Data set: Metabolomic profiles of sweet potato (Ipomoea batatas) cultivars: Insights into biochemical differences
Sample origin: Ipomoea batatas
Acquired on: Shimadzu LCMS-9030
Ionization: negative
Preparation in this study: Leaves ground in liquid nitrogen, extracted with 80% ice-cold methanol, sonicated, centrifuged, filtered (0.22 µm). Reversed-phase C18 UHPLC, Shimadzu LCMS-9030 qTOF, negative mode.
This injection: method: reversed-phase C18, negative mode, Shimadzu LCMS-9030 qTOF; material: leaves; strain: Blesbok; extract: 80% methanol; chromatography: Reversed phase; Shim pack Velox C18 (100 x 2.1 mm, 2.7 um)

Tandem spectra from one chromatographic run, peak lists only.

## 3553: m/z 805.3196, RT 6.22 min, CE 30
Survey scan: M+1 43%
-----
128.9494,999
397.1316,52
-----

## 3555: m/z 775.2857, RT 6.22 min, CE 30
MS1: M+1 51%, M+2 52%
-----
116.9278,450
303.0169,239
387.1651,506
441.1789,222
451.0519,242
579.2308,257
649.2355,260
729.2813,264
739.2703,750
775.2859,999
-----

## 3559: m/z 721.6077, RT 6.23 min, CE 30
-----
101.0239,53
119.0342,48
125.0241,42
161.0451,53
179.0560,62
235.0822,129
277.2175,639
305.0878,40
397.1359,999
415.1464,433
-----

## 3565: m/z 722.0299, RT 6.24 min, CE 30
-----
119.0343,59
125.0239,59
179.0555,82
235.0826,152
277.2173,431
278.2207,445
397.1354,999
398.1392,783
415.1463,396
416.1497,330
-----

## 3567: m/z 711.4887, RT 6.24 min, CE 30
-----
125.0235,44
179.0556,55
235.0824,68
277.2175,350
397.1354,999
415.1450,475
675.3604,79
-----

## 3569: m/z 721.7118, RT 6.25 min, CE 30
-----
101.0240,49
119.0345,45
125.0237,46
161.0454,46
179.0557,69
235.0825,134
277.2176,606
397.1357,999
398.1393,48
415.1463,442
-----

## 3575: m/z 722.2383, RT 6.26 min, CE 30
-----
101.0239,71
161.0450,67
179.0562,84
235.0821,167
277.2176,463
278.2208,506
397.1356,999
398.1392,862
415.1462,419
416.1498,324
-----

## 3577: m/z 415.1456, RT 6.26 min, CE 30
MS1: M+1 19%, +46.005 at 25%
-----
101.0221,999
-----

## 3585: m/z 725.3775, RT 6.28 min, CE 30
-----
277.2184,594
278.2220,594
397.1341,863
398.1398,680
399.1412,999
400.1409,885
401.1435,605
417.1495,430
418.1562,524
-----

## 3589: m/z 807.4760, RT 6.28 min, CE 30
-----
100.9331,612
130.9437,999
-----

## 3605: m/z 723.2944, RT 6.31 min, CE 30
-----
235.0820,234
277.2176,677
278.2211,537
279.2231,306
397.1354,827
398.1394,947
399.1409,999
415.1468,356
416.1505,393
417.1516,444
-----

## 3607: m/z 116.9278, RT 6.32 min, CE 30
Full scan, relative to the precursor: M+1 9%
-----
100.9252,999
-----
